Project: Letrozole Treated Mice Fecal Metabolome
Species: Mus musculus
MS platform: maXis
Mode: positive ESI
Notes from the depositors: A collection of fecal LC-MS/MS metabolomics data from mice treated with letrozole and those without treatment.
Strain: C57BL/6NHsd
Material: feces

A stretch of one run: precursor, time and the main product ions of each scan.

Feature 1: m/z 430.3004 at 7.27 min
{"peak_mz": [81.061,116.067,123.079,149.089,203.107,220.103,328.991,391.235,417.283,430.303], "i": [53,67,85,45,45,57,45,45,50,100]}

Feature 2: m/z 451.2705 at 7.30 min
{"peak_mz": [381.264,397.243,399.274,399.322,415.256,433.263,434.272,435.291,436.297,451.271], "i": [37,57,21,20,51,59,24,86,25,100]}

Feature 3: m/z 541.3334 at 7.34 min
{"peak_mz": [145.081,149.055,161.124,179.098,233.075,237.160,367.311,427.280,504.344,541.330], "i": [10,11,9,10,9,9,15,9,10,100]}

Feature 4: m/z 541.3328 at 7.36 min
{"peak_mz": [124.098,131.066,213.088,249.223,283.196,337.104,348.171,367.325,403.667,541.331], "i": [8,10,9,8,9,10,9,8,10,100]}

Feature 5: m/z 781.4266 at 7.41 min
{"peak_mz": [317.248,337.103,338.106,339.104,467.311,467.402,468.267,468.316,469.332,470.328], "i": [2,49,12,2,100,2,2,38,2,2]}

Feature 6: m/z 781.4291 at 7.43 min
{"peak_mz": [337.102,338.107,362.203,455.338,456.326,465.273,467.310,468.314,469.318,505.349], "i": [39,9,2,7,2,2,100,34,10,2]}

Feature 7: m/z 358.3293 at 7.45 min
{"peak_mz": [95.081,105.029,105.063,106.033,137.059,146.100,163.075,323.235,327.197,339.222], "i": [7,100,9,12,7,9,50,10,7,11]}

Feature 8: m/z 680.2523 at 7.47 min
{"peak_mz": [337.102,338.108,365.134,366.138,367.139,677.439], "i": [55,11,100,27,2,1]}

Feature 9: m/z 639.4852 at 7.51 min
{"peak_mz": [321.207,337.102,338.104,339.219,341.253,357.228,358.231,375.238,376.241,639.483], "i": [5,100,17,21,6,37,6,31,8,8]}

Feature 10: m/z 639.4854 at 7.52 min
{"peak_mz": [149.059,337.103,338.104,339.105,339.217,357.230,359.259,361.259,375.236,639.481], "i": [8,100,22,7,15,27,9,7,28,10]}

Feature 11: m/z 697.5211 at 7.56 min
{"peak_mz": [130.998,163.073,186.117,187.127,337.099,351.262,381.109,382.113,554.439,697.521], "i": [2,2,2,2,11,2,4,2,2,100]}

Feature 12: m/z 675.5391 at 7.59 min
{"peak_mz": [137.127,163.071,261.215,279.228,280.233,297.242,311.260,337.102,365.134,366.134], "i": [3,13,8,33,7,4,4,42,100,3]}

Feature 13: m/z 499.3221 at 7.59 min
{"peak_mz": [98.980,135.113,155.007,163.114,174.049,291.102,351.184,358.275,497.358,499.319], "i": [22,13,54,13,11,9,8,8,12,100]}

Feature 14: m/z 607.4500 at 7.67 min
{"peak_mz": [82.069,153.128,293.134,337.106,337.181,337.230,338.111,344.166,469.326,607.456], "i": [12,11,12,42,11,43,12,11,19,100]}

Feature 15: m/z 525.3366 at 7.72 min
{"peak_mz": [155.009,155.034,249.222,263.202,318.210,337.108,412.203,463.328,523.310,525.338], "i": [10,11,9,9,9,17,11,9,10,100]}

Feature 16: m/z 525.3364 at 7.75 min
{"peak_mz": [98.981,125.090,132.106,155.005,166.025,171.013,195.140,307.183,337.088,525.338], "i": [14,6,6,9,7,6,6,6,6,100]}

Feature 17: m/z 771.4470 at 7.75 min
{"peak_mz": [184.068,187.088,255.052,261.054,337.102,338.112,355.215,457.324,458.332,750.483], "i": [10,5,4,4,100,14,4,21,6,5]}

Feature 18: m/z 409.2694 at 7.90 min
{"peak_mz": [111.042,112.997,123.114,131.079,139.010,140.063,157.101,169.020,200.146,392.889], "i": [11,100,8,9,9,8,7,52,8,7]}

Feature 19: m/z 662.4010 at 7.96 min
{"peak_mz": [236.148,335.255,337.103,338.109,339.106,348.284,349.285,351.179,365.141,568.155], "i": [2,3,100,12,2,18,4,2,5,2]}

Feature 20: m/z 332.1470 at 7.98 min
{"peak_mz": [93.064,95.081,105.029,105.064,106.035,109.098,119.080,121.095,149.056,150.059], "i": [5,11,68,5,6,6,6,5,100,10]}

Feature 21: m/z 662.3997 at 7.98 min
{"peak_mz": [335.255,337.103,338.105,347.198,347.248,348.285,349.285,350.290,365.136,497.292], "i": [8,100,11,2,2,71,13,2,2,2]}

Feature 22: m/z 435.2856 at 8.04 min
{"peak_mz": [95.081,109.097,112.993,123.041,151.070,152.074,161.056,169.022,232.209,335.195], "i": [12,23,100,14,57,36,15,83,10,11]}

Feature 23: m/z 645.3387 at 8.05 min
{"peak_mz": [149.058,149.132,165.088,331.223,332.225,335.256,336.254,337.103,338.107,365.133], "i": [13,2,2,30,4,12,3,100,17,3]}

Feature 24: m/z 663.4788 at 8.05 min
{"peak_mz": [337.102,338.103,348.283,349.232,351.130,366.144,457.274,497.162,661.480,663.476], "i": [98,23,17,14,10,10,9,9,9,100]}

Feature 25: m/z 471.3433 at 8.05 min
{"peak_mz": [93.114,143.081,153.080,157.094,179.102,207.063,293.149,348.214,362.349,471.339], "i": [9,15,8,8,9,8,9,8,9,100]}

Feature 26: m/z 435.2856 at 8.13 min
{"peak_mz": [79.051,95.081,112.996,123.041,131.009,151.073,164.920,169.024,207.100,279.221], "i": [6,15,100,11,8,8,6,34,6,6]}

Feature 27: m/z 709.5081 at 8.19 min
{"peak_mz": [117.087,157.121,175.131,233.175,234.175,263.152,279.235,337.099,365.134,366.139], "i": [6,5,4,9,6,4,4,10,100,29]}

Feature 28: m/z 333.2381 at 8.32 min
{"peak_mz": [77.032,91.051,93.066,105.030,106.032,149.056,149.105,150.060,240.263,331.235], "i": [2,1,1,89,5,100,1,12,5,2]}

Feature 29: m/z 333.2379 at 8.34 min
{"peak_mz": [77.031,77.060,105.029,106.031,149.056,150.060,164.149,215.110,240.273,258.105], "i": [2,2,98,6,100,11,1,1,2,1]}

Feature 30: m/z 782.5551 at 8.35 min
{"peak_mz": [115.070,117.086,175.130,191.124,217.178,233.178,253.127,311.168,337.101,365.131], "i": [18,24,31,17,19,19,18,21,25,100]}

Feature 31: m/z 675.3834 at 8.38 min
{"peak_mz": [149.057,163.070,164.916,243.096,337.103,338.096,338.119,349.211,365.133,366.140], "i": [2,11,2,2,34,2,2,2,100,12]}

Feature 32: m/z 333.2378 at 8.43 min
{"peak_mz": [77.034,105.029,106.033,149.056,149.096,150.060,151.075,153.870,200.011,333.236], "i": [2,100,8,100,1,15,3,1,1,1]}

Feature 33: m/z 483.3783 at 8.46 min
{"peak_mz": [93.064,140.071,157.005,171.075,172.991,321.272,337.104,338.095,481.363,483.380], "i": [9,9,8,8,7,15,41,10,10,100]}

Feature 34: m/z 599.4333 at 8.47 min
{"peak_mz": [159.101,303.218,319.193,321.227,322.235,337.203,338.206,339.236,340.243,355.215], "i": [9,20,26,42,12,100,32,31,13,23]}

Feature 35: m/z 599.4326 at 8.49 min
{"peak_mz": [176.992,303.214,319.192,321.228,322.230,337.203,338.207,339.235,355.219,357.248], "i": [14,14,15,71,13,100,30,24,18,12]}

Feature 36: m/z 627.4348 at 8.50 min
{"peak_mz": [209.159,247.239,265.254,297.276,298.280,325.210,326.220,335.219,527.852,624.479], "i": [10,10,15,23,13,100,9,10,9,11]}

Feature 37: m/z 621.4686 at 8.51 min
{"peak_mz": [307.223,308.223,309.237,323.229,337.100,337.233,338.236,339.243,341.302,621.469], "i": [5,1,1,1,1,31,6,1,1,100]}

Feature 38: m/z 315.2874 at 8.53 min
{"peak_mz": [93.065,95.080,97.060,105.029,107.082,109.096,121.095,135.113,149.055,149.130], "i": [27,13,33,100,22,16,38,39,60,15]}

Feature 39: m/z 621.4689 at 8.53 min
{"peak_mz": [117.087,303.212,307.220,337.103,337.233,337.355,338.235,339.237,619.411,621.469], "i": [1,1,4,1,34,1,5,1,1,100]}

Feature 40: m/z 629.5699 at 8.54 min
{"peak_mz": [121.097,135.111,149.130,177.160,247.239,248.242,265.250,266.253,297.276,298.279], "i": [9,12,8,8,73,12,86,15,100,22]}

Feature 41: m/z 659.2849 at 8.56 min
{"peak_mz": [233.173,337.099,347.252,365.129,563.365,582.244,583.243,639.301,657.411,659.287], "i": [4,4,3,5,3,4,8,5,4,100]}

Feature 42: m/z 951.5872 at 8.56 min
{"peak_mz": [117.086,164.009,186.131,309.275,565.385,581.243,582.245,594.392,637.299,638.301], "i": [10,14,11,9,9,23,9,10,100,48]}

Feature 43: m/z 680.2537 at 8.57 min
{"peak_mz": [337.103,338.108,365.134,366.138,367.139], "i": [38,7,100,21,4]}

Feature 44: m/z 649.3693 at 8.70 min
{"peak_mz": [335.253,336.256,337.102,337.258,338.106,339.110], "i": [90,18,100,2,16,1]}

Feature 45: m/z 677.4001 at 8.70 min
{"peak_mz": [163.074,335.253,336.260,337.102,338.107,363.247,364.251,365.133,366.137,367.137], "i": [1,22,5,25,6,9,2,100,20,2]}

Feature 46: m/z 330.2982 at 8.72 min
{"peak_mz": [81.064,95.081,105.030,107.077,123.113,133.098,141.123,149.056,150.058,175.143], "i": [10,11,71,6,9,10,9,100,8,6]}

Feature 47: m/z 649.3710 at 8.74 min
{"peak_mz": [335.253,336.257,337.102,338.106,339.108], "i": [17,3,100,18,2]}

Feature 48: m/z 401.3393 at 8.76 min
{"peak_mz": [109.060,137.056,138.058,149.094,151.069,163.073,177.087,178.088,191.103,399.311], "i": [13,100,11,6,4,15,25,7,14,5]}

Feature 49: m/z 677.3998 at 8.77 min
{"peak_mz": [149.061,163.070,243.099,335.254,337.102,338.105,365.134,366.136,367.138], "i": [1,1,2,2,53,8,100,14,2]}

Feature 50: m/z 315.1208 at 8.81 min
{"peak_mz": [77.031,95.046,95.078,105.029,106.033,121.102,135.052,149.055,150.059,223.121], "i": [8,6,8,94,4,5,4,100,22,5]}

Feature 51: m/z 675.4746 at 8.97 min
{"peak_mz": [149.055,163.071,175.136,233.171,291.214,337.102,365.135,366.142,673.454,675.480], "i": [5,10,3,6,5,59,100,4,9,7]}

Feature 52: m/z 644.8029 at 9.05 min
{"peak_mz": [117.087,118.090,149.055,157.120,175.128,297.239,313.270,327.253,337.100,642.504], "i": [36,36,64,47,72,38,36,36,100,38]}

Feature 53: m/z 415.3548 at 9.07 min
{"peak_mz": [123.074,151.072,152.076,153.076,163.110,173.093,176.082,177.086,191.104,205.120], "i": [3,100,12,3,5,3,3,9,31,4]}

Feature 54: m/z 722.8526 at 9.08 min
{"peak_mz": [117.086,118.089,157.120,159.133,175.131,184.072,233.171,291.216,365.133,407.304], "i": [40,24,37,23,52,55,100,26,29,17]}

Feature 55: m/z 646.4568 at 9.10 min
{"peak_mz": [115.070,117.090,133.081,137.101,175.127,233.171,291.219,337.103,365.140,389.245], "i": [6,8,6,8,11,7,5,100,7,6]}

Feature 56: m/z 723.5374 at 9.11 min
{"peak_mz": [117.087,157.118,175.127,177.112,233.176,291.215,349.255,365.137,447.297,563.378], "i": [100,33,48,26,81,27,25,25,30,22]}

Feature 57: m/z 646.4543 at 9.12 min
{"peak_mz": [117.086,175.130,177.109,217.119,233.177,234.176,337.105,393.206,561.370,562.381], "i": [18,15,15,6,7,5,100,6,5,5]}

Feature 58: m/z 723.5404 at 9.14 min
{"peak_mz": [117.087,157.121,175.130,184.072,233.172,291.214,337.104,365.133,389.246,447.282], "i": [85,48,100,33,65,51,21,69,26,30]}

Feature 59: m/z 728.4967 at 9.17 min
{"peak_mz": [117.089,175.130,233.174,365.134,366.134,447.287,505.330,725.493,726.013,728.493], "i": [26,19,19,100,23,21,19,20,18,32]}

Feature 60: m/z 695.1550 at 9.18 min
{"peak_mz": [101.091,117.087,157.119,175.130,177.112,233.169,337.101,349.263,365.139,509.289], "i": [14,44,19,68,16,29,100,15,24,14]}
